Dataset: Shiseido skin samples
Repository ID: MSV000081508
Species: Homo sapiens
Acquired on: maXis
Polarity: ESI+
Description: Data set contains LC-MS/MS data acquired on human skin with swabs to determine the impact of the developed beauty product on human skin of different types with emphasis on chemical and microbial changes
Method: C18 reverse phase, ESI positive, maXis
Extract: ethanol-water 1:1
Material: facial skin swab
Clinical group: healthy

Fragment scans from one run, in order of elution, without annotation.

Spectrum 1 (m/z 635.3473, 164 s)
109.0278   11
125.0588   6
133.0865   7
153.0534   26
161.0808   6
171.0707   4
195.1241   7
197.0798   18
215.0894   10
239.1472   6
241.1058   26
242.1065   4
259.1172   37
261.1279   7
283.1751   8
285.1312   18
303.1431   34
329.1579   7
347.1689   47
348.1777   9
391.1979   77
392.2023   14
435.2215   100
436.2249   23
479.2481   21
480.2656   6
603.3248   24
604.3221   9

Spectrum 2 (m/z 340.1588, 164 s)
113.0614   3
118.9820   4
125.0595   7
153.0530   4
163.0258   4
167.0698   7
171.0366   4
177.0092   5
181.0785   4
193.0695   4
215.0899   4
219.0757   12
222.9656   3
233.0720   5
239.0739   4
248.0810   5
255.0702   4
285.0915   3
303.1445   4
307.8940   5
311.0945   8
314.1251   3
317.1369   5
320.1095   11
329.1027   25
338.1117   3
338.1551   27
340.1612   100

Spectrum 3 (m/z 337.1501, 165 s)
129.0497   2
138.0468   2
163.0274   2
173.0740   2
181.0478   2
182.0691   1
183.0786   1
188.0696   3
189.0431   3
193.0631   2
200.0808   1
205.0451   2
207.0522   5
207.0981   1
209.0861   1
216.0860   1
217.1093   2
218.0818   2
219.0822   2
233.0694   5
237.0930   2
251.0808   6
255.0952   1
277.0959   5
305.0975   2
321.1497   2
321.6532   1
337.1509   100

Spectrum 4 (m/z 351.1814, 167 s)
109.0286   16
124.0995   14
129.0537   26
133.0906   14
143.0988   13
153.0576   34
173.0791   72
199.0923   13
207.0958   12
216.0894   12
217.1012   61
218.1127   18
238.1081   11
241.1018   14
250.1499   12
261.1299   100
262.1322   20
273.1292   15
303.1425   36
305.1577   35
306.1644   12
317.1502   11
343.1277   13
347.1740   21
347.2107   13
348.1676   15
349.1851   31
351.1767   29

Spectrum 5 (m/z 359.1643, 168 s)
89.0617   3
125.0556   1
153.0549   2
160.0538   2
161.0641   1
166.0547   2
173.0780   4
189.0421   3
193.0630   1
195.1191   2
207.0541   3
210.0823   2
217.1057   1
233.0689   4
234.0702   2
247.0963   1
251.0812   2
252.0733   1
268.1085   2
277.0988   4
305.1566   4
337.1546   3
343.1453   5
343.6565   2
344.6586   1
347.1689   2
349.1938   2
359.1644   100

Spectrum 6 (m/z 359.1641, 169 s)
89.0597   6
133.0876   3
149.0357   2
151.0984   3
153.0578   5
160.0558   3
173.0763   3
182.0688   3
187.0300   2
189.0459   3
207.0525   9
210.0815   3
217.1054   5
225.0593   2
225.0887   2
233.0688   4
233.0933   2
251.0788   7
261.1292   3
277.0964   8
278.0968   3
303.1396   4
305.1552   5
337.1557   5
343.1465   9
344.6583   2
347.1663   3
359.1651   100

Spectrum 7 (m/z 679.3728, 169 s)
109.0280   8
125.0604   8
133.0843   11
153.0553   37
177.1121   10
195.1223   6
197.0805   22
215.0906   7
239.1493   17
241.1101   24
259.1178   24
260.1229   6
283.1771   12
285.1371   27
303.1431   76
304.1417   9
327.2018   6
329.1637   7
347.1694   100
348.1757   16
391.1950   86
392.1977   18
435.2216   32
436.2281   7
479.2485   18
647.3499   39
648.3468   11
649.3474   6

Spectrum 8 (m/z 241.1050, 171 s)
98.9738   6
109.0272   9
155.1085   7
197.1150   9
223.0480   6
241.1046   100

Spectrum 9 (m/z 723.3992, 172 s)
109.0294   22
133.0867   24
153.0551   26
171.0644   15
177.1104   9
195.1233   14
197.0792   22
241.1086   36
259.1163   29
285.1300   46
286.1389   24
303.1462   16
327.1999   17
329.1563   36
347.1671   45
348.1799   9
373.1854   11
391.1970   85
392.1926   13
435.2225   100
436.2246   18
479.2462   78
480.2488   30
523.2752   68
524.2751   17
567.2988   18
691.3718   43
692.3853   9

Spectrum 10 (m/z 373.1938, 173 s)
89.0604   26
109.0286   24
129.0528   17
133.0849   22
153.0539   27
169.0515   8
173.0757   35
217.1048   95
219.0814   12
219.1321   10
225.0509   10
228.0997   10
241.1039   10
259.1206   10
261.1315   40
269.0670   9
273.1293   23
274.1458   9
283.1711   11
303.1404   8
305.1558   100
325.1458   9
328.2111   12
349.1766   8
356.9042   9
357.1845   13
369.1625   14
371.1252   11

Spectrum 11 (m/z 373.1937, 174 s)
124.0978   16
125.0551   17
129.0520   87
131.0622   23
133.0847   65
148.0583   18
151.0968   23
153.0543   65
171.0636   23
173.0785   80
173.1058   21
197.0818   26
217.1037   100
217.1461   16
259.1227   18
261.1319   83
273.1362   24
282.1159   21
292.1100   16
294.1622   20
303.1379   46
305.1586   51
306.1588   20
327.1388   20
347.1732   37
349.1883   23
363.2757   17
373.1912   31

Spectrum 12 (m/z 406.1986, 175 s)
153.0555   2
173.0773   6
174.0802   1
175.0974   1
189.0472   1
217.1065   2
218.1079   1
219.1171   1
261.1301   5
263.1206   1
273.1276   1
285.1332   1
295.1449   2
303.1351   2
305.1580   4
306.1616   1
322.1230   2
345.1540   1
347.1699   1
349.1800   2
374.2314   1
379.6938   1
382.7037   1
391.1924   2
403.1913   2
403.6917   13
404.1937   9
406.1999   100

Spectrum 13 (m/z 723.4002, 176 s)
89.0593   13
109.0292   27
153.0520   23
177.1123   17
197.0806   8
241.1056   29
265.1582   9
285.1380   17
286.1402   11
303.1422   16
304.1476   8
329.1585   30
347.1714   44
348.1725   10
391.1968   79
391.2395   8
392.1997   9
393.2169   9
435.2257   85
436.2223   33
437.2243   11
479.2490   100
480.2502   22
523.2750   77
524.2687   16
567.2927   9
691.3897   22
692.3774   11

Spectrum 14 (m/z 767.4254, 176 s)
109.0295   12
111.0451   8
125.0586   9
133.0893   12
153.0557   20
197.0826   24
215.0914   9
241.1091   45
285.1343   49
286.1372   12
303.1469   24
327.1979   8
329.1599   26
347.1687   30
348.1776   15
373.1857   16
391.1971   70
435.2227   85
436.2256   34
479.2522   100
480.2551   28
523.2752   54
524.2798   31
567.3036   58
568.3083   11
611.3382   9
735.4039   61
736.4073   9

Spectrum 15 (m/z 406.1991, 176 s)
81.0371   2
89.0579   2
133.0844   2
147.0434   2
182.0693   2
206.0787   1
217.1082   7
218.1018   1
233.0707   2
239.1473   2
252.1022   1
261.1270   8
263.1066   2
285.1357   2
303.1430   2
305.1565   8
307.1348   1
317.1659   2
327.2001   2
349.1794   2
368.8935   1
380.7044   1
387.1573   2
388.1714   2
388.8915   1
403.6920   10
404.1943   5
406.1991   100

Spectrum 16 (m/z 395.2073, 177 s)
89.0587   17
109.0303   30
125.0600   22
133.0851   71
151.0956   20
153.0517   24
173.0802   59
175.0936   16
177.2016   12
179.0728   14
195.1233   22
217.1051   100
239.1500   20
259.1116   23
261.1334   83
262.1303   20
283.1740   24
285.1354   13
286.1405   15
303.1425   22
305.1549   63
306.1619   20
327.1960   21
347.1673   21
349.1849   26
350.1909   13
393.2076   26
395.2092   15

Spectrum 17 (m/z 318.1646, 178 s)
131.0768   100
161.0617   74
181.0350   54
185.0036   43
218.0767   89
232.9391   71
233.8940   75
234.1598   17
236.8677   48
245.0665   64
246.8636   71
257.9642   70
266.9484   58
282.9813   31
283.0212   42
283.9301   18
292.9862   58
294.1923   42
307.1274   36
308.9021   36
316.1552   56

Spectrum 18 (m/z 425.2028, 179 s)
89.0603   5
109.0265   4
133.0849   12
153.0549   4
160.0595   4
173.0793   10
177.1116   3
189.0452   4
207.0579   3
217.1042   18
233.0691   8
239.1502   3
241.1054   3
251.0779   8
261.1331   19
262.1316   3
277.0971   4
285.1298   3
303.1412   7
305.1607   12
306.1627   5
321.1243   4
349.1836   14
391.1906   5
393.2084   12
401.2063   7
409.1861   6
425.2030   100

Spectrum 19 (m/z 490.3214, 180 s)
131.0662   25
134.0874   30
147.1005   22
156.0796   25
163.0762   20
177.1148   37
178.9518   27
233.2130   21
251.0831   22
279.1034   22
286.0914   21
339.0937   22
360.0741   30
402.3401   33
404.8400   29
409.1867   25
412.8429   21
413.3929   36
419.1331   28
421.1883   20
430.1542   24
436.1964   24
444.1749   26
447.1875   67
447.6980   24
453.8140   36
473.2981   47
490.3141   100

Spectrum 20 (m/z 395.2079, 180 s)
108.0882   18
129.0541   26
131.0712   22
133.0910   54
151.1017   25
153.0562   52
173.0776   75
175.0967   20
217.1105   43
219.0765   17
243.1261   16
251.1213   24
256.1702   26
261.1334   55
262.1346   30
285.1362   24
302.8943   27
303.1448   20
305.1535   100
317.1574   38
323.2384   19
338.9172   24
339.1385   16
369.1476   17
373.2086   21
380.1688   19
393.0870   17
393.1919   16

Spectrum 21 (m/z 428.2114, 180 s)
109.0272   6
125.0609   2
131.0685   2
133.0841   9
153.0570   2
173.0788   4
177.1140   2
195.1217   7
217.1054   4
219.1215   1
239.1501   10
240.1502   2
241.1052   2
259.1182   2
261.1300   5
283.1765   6
285.1316   4
303.1434   3
305.1555   4
327.2036   4
347.1710   6
349.1824   4
391.1988   4
393.2107   4
425.1993   3
425.7070   12
426.2087   7
428.2123   100

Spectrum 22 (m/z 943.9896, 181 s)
271.0136   6
347.1666   5
386.4740   5
436.2274   8
451.4927   7
454.6552   7
456.1766   4
462.4126   5
466.7033   6
475.1170   9
492.7375   4
506.8232   4
507.9757   11
650.3664   5
656.0637   3
726.6813   6
765.6920   6
805.4349   5
815.2474   6
828.3923   3
833.4526   3
840.6019   4
901.4513   4
902.9987   5
909.3878   3
910.9050   6
940.9681   15
943.9908   100

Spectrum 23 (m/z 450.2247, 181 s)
131.0681   2
133.0883   2
153.0536   2
173.0781   6
217.1052   8
218.1082   2
233.0682   2
241.1083   2
251.0799   2
261.1343   11
303.1512   3
305.1577   8
349.1834   7
391.1967   4
393.2096   4
394.2187   2
397.8224   2
403.1993   2
423.2207   3
428.7080   2
435.2223   4
436.2144   2
437.2368   3
447.2146   6
447.7207   21
448.2184   10
448.7245   2
450.2253   100

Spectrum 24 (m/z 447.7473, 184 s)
109.0284   47
133.0858   16
153.0564   16
173.0773   22
177.1128   20
182.0688   17
195.1231   27
217.1046   53
239.1464   39
241.1095   17
261.1299   100
262.1343   17
277.0983   17
283.1751   22
285.1326   17
303.1407   16
305.1558   82
321.1253   16
347.1702   33
348.1766   17
349.1808   49
365.1443   15
391.2027   41
393.2141   23
423.2265   21
431.1967   26
435.2245   34
436.2231   18

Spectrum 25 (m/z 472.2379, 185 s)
131.0740   3
133.0858   9
163.0928   3
173.0769   14
177.1151   3
189.0407   5
197.0862   4
217.1034   7
218.1103   5
221.1223   3
242.0630   3
251.0934   4
261.1337   10
263.1073   3
268.0986   4
305.1556   5
347.0517   4
349.1825   11
393.2102   7
394.2090   3
439.2547   3
445.7328   3
461.2422   4
469.2305   26
469.7362   21
470.2366   10
470.7361   4
472.2381   100

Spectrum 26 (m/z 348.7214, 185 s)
87.0438   4
89.0592   65
102.0685   10
117.0926   5
133.0859   100
134.0898   12
135.1030   4
144.0766   4
146.0957   6
155.0976   6
155.1222   4
166.0903   16
175.0965   5
177.1114   61
178.1171   4
186.1181   4
195.1275   4
199.1255   9
214.1801   5
221.1416   18
239.1456   11
265.1620   4
283.1726   26
310.0912   9
318.6930   4
327.2047   11
340.2068   15
340.7179   6

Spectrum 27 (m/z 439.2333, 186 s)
81.0293   20
89.0579   37
109.0283   72
133.0866   71
149.0119   17
151.0770   20
173.0775   85
195.1288   26
217.1106   49
241.1050   28
251.0846   18
254.9937   18
261.1321   64
262.1307   24
268.9901   24
283.1679   22
285.1288   23
303.1582   17
305.1583   100
310.1068   20
337.1016   19
349.1848   83
353.1906   23
391.1862   34
393.2032   20
413.1850   17
435.2258   32
436.9845   19

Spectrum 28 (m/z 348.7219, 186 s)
89.0590   100
107.0726   17
133.0865   88
134.0914   23
159.0988   15
177.1103   63
178.1181   18
187.1039   16
188.1003   19
199.1290   16
202.1052   16
209.1317   16
214.1763   26
221.1352   42
243.1485   32
267.1880   19
276.1496   23
283.1764   18
294.1440   17
303.8996   17
305.0965   17
307.1724   17
310.0851   21
327.2018   19
331.2152   21
331.8881   23
332.1886   17
347.1800   15

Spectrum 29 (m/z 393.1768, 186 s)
163.0298   28
167.0763   28
169.0846   25
189.0426   32
207.0550   74
211.0943   24
233.0718   45
234.0654   22
251.0840   67
252.0736   24
279.7546   22
303.1324   20
311.9056   23
335.2506   19
343.1515   27
347.1829   25
348.1957   25
356.0371   22
359.1884   23
359.6946   51
370.1755   89
370.6774   100
371.1709   33
371.6779   48
373.1243   24
383.9626   27
389.1663   20
391.1677   41

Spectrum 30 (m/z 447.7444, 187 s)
125.0584   11
133.0848   15
153.0538   21
174.0725   12
195.1241   20
217.1091   29
233.0657   12
239.1479   36
241.1066   11
251.0777   13
262.1345   14
283.1766   21
285.9068   11
303.1396   13
305.1584   37
317.6770   10
321.1227   12
329.1623   15
347.1651   18
349.1841   28
373.1068   12
385.1878   10
391.2042   17
423.2260   14
431.1956   14
435.2198   27
445.1816   100
446.1891   43

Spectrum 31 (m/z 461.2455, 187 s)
109.0296   26
125.0594   16
131.0680   28
133.0846   39
153.0537   67
171.0679   19
195.1228   18
209.0131   17
217.1032   57
239.1451   23
259.1146   20
261.1303   100
262.1352   21
305.1587   72
347.1691   37
349.1826   37
361.1791   19
371.2248   19
391.1879   24
393.2074   32
414.1954   23
417.2085   17
435.2306   18
445.6999   16
446.8617   16
452.9564   17
457.2119   16
458.7420   16

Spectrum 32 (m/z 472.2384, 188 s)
89.0595   5
109.0271   3
133.0904   5
153.0548   6
173.0799   10
174.0817   3
195.1211   5
217.1052   16
240.1487   4
261.1302   13
262.1378   4
303.1383   3
305.1613   5
329.1441   4
347.1912   4
349.1878   6
373.1820   3
391.1938   9
393.2029   6
413.1877   3
435.2193   4
436.2299   3
445.2404   4
455.1974   4
469.2286   18
469.7276   20
470.2336   10
472.2393   100

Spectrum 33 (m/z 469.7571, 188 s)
89.0595   35
133.0830   52
153.0539   34
177.1149   29
188.0667   24
195.1215   81
217.1038   77
233.0675   83
239.1558   36
241.1105   25
251.0868   41
261.1294   85
277.0965   31
283.1761   100
285.1310   40
295.1379   30
305.1585   49
306.1628   45
327.2097   39
329.1570   25
349.1778   70
351.8506   24
373.1923   32
391.2079   25
413.1785   26
435.2307   35
453.2107   52
454.7190   25

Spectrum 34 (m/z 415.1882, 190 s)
123.0088   4
189.0438   18
196.0860   6
207.0541   16
225.0622   4
233.0684   15
251.0841   15
259.0843   7
277.0972   11
281.0920   5
303.1148   4
315.8791   4
321.1231   5
322.1228   4
347.1344   4
348.1586   6
359.0355   4
370.1762   14
381.1964   15
381.7008   8
382.1916   7
382.6955   7
384.7047   4
392.1888   100
392.2506   5
392.6911   27
393.2042   13
393.7065   6

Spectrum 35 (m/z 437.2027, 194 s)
97.0637   6
148.0549   6
189.0454   7
190.0523   5
207.0519   7
212.9467   7
220.0908   7
223.1306   7
233.0726   11
251.0843   13
277.0934   9
303.1093   6
321.1257   8
348.1618   9
359.8660   7
361.8657   5
370.1774   6
392.1848   22
403.2093   33
403.7185   14
404.2133   6
405.1954   5
406.2126   15
414.2027   100
414.7031   29
415.2024   11
419.2210   5
435.2746   6

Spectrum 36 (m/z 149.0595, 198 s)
105.0344   15
121.0298   12
131.9493   13
149.0619   100

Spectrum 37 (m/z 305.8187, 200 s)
80.0565   6
89.0589   12
143.0681   6
153.0660   4
174.0567   4
182.0659   5
189.0441   12
205.0894   4
207.0537   7
218.0975   13
233.0710   12
235.0379   5
240.1083   13
251.0777   13
262.1280   16
271.1299   8
277.0961   15
278.1031   6
287.0001   4
292.1325   5
295.1075   4
305.8199   100

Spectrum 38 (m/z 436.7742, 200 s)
89.0834   24
107.0964   10
131.1026   5
133.1215   100
134.1206   6
135.1275   8
144.1153   4
155.1413   10
166.1319   7
175.1426   8
177.1577   36
178.1591   7
188.1526   10
195.1720   5
199.1723   13
221.1960   11
232.1930   8
239.2118   5
251.7286   5
265.2335   11
283.2519   10
327.2841   10
395.3315   4
397.3435   5
417.1842   5
427.3411   4
428.3839   8
429.3819   4

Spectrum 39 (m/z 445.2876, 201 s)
89.0832   67
111.1287   16
133.1216   100
177.1559   35
178.1614   26
189.0929   15
210.1726   28
239.2057   17
240.1779   17
251.1457   17
254.9871   15
265.2464   17
267.1357   18
272.9886   23
277.1653   35
286.9013   16
293.2220   18
303.1825   14
309.2587   16
350.2679   19
364.0361   17
383.0857   15
391.2835   17
392.2807   15
392.8522   14
411.2495   14
439.3664   24
439.8751   26

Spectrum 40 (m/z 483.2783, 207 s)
89.0606   35
91.0645   11
107.0731   11
117.0920   14
131.0489   15
133.0865   100
175.0969   11
177.1095   47
188.1027   10
199.1228   13
209.0387   9
239.1897   9
283.1732   23
294.9646   13
311.0677   12
349.8468   13
350.1906   10
350.2267   11
372.9703   9
392.8420   15
407.9139   12
424.1929   13
427.8764   11
428.8578   13
448.3005   13
471.1709   12
480.8027   14
481.2761   11

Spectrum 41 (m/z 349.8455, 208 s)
80.0523   4
89.0599   26
124.0822   6
131.1570   4
133.0862   57
134.0958   4
155.0973   5
175.0805   4
177.1107   17
196.0837   4
196.0976   3
207.0533   8
215.0575   3
218.0992   6
221.1402   11
233.0697   18
240.1148   4
251.0854   4
262.1341   9
271.1291   4
277.0943   7
283.1752   9
284.1326   4
288.1433   4
321.1177   8
331.1724   3
349.8476   100

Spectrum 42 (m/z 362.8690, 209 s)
89.0599   67
133.0865   19
152.0566   16
152.0727   12
160.0536   14
174.0749   12
177.1132   31
189.0447   65
196.0872   42
207.0543   36
218.0993   37
233.0694   100
233.7835   13
240.1116   17
249.1202   12
251.0798   39
259.0814   11
262.1252   32
271.1300   28
277.0967   59
284.1353   19
315.1536   13
321.1240   10
357.1909   22
359.1855   15

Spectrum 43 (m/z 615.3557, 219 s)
89.0579   40
89.1010   12
102.0699   12
117.0906   13
133.0868   100
166.0930   11
175.0926   10
177.1127   31
209.0785   9
210.1188   17
221.1291   12
233.1399   19
254.1482   9
353.2150   11
397.2405   9
431.9264   12
435.2255   10
475.0940   10
479.1291   11
489.8152   12
496.2038   11
547.9444   11
578.7692   11
612.2805   10
612.3603   9
612.9186   10
613.3547   10
615.3491   17

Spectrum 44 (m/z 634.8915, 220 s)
89.0599   65
113.0587   12
131.0664   8
133.0856   100
134.0862   11
166.0896   14
175.0971   12
177.1127   85
178.1142   10
210.1201   12
221.1356   38
232.1396   7
239.1488   12
243.1488   9
254.1408   8
265.1653   7
276.1525   7
283.1728   24
287.1485   6
295.6853   9
298.1707   9
309.1900   10
327.1995   9
353.2199   8
371.2274   11
388.2504   7
463.2516   12
634.8847   17

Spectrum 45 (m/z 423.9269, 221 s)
87.0462   14
89.0598   53
103.0394   9
124.0821   11
131.0659   7
133.0853   100
134.0874   18
155.0970   17
164.1068   18
175.0963   21
177.1127   85
178.1151   8
195.1257   13
199.1249   20
219.1340   11
221.1456   21
239.1504   11
265.1708   8
283.1705   28
283.2411   7
300.8968   13
309.1859   9
329.8841   7
343.6697   12
379.4225   10
398.2488   10
401.2419   8
415.2509   12

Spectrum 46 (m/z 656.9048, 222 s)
87.0509   5
89.0595   25
107.0713   5
117.0923   4
133.0863   100
166.0919   12
175.0958   5
177.1122   37
178.1150   9
179.1161   5
188.1004   9
210.1200   7
221.1384   21
239.1454   7
254.1403   6
265.1676   7
283.1748   12
309.1848   7
317.7112   5
337.2171   4
349.1774   5
371.2188   7
435.2259   6
476.3122   5
481.2626   4
634.8987   5
655.3847   45
656.8960   8

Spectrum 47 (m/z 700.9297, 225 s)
80.0569   11
89.0604   80
131.0650   13
132.0781   11
133.0871   84
171.0650   11
175.1011   14
177.1120   100
178.1139   15
181.0492   25
189.1057   11
221.1361   21
265.1578   13
283.1727   31
296.2022   11
309.1867   11
317.7021   13
327.1997   24
339.7200   13
343.0971   14
344.1040   14
367.1110   13
384.2449   12
393.2047   14
413.1589   12
479.2477   17
699.4117   98
700.9285   26

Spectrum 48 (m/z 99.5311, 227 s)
79.0174   94
87.0003   59
88.0218   100
97.0081   35
97.0318   41

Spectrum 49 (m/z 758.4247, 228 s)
87.0448   2
89.0622   3
133.0872   14
133.1140   2
144.0771   4
177.1136   11
188.1010   1
199.1225   3
210.1193   2
218.0968   2
219.1294   2
221.1352   5
239.1486   2
254.1414   4
283.1737   2
361.1785   2
490.3518   2
584.5296   2
589.8687   2
593.8211   2
702.3560   1
747.4176   2
755.4116   6
755.9619   7
756.4512   16
756.7490   2
756.9064   2
758.4254   100

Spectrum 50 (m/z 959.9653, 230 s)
201.0557   8
256.2341   15
284.1023   11
327.1230   9
337.0965   10
375.1980   6
416.1077   17
442.2647   8
443.1499   14
512.9257   8
535.1992   11
581.9163   4
647.3196   7
703.1268   7
713.9642   15
733.4250   11
750.1558   9
767.0096   9
786.9004   9
800.7280   10
827.1801   8
879.1143   7
884.4336   13
941.5003   20
956.3545   4
956.5055   15
957.9809   8
959.9707   100

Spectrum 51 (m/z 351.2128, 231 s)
109.0617   6
125.1024   10
207.0700   13
218.1604   10
228.1489   7
230.9366   5
247.1124   10
258.9301   12
277.0907   8
302.8669   11
312.8969   5
319.0449   9
323.0170   12
325.0771   10
332.8796   9
333.8013   3
334.2031   5
340.9207   2
345.3828   9
349.2162   21
351.2137   100
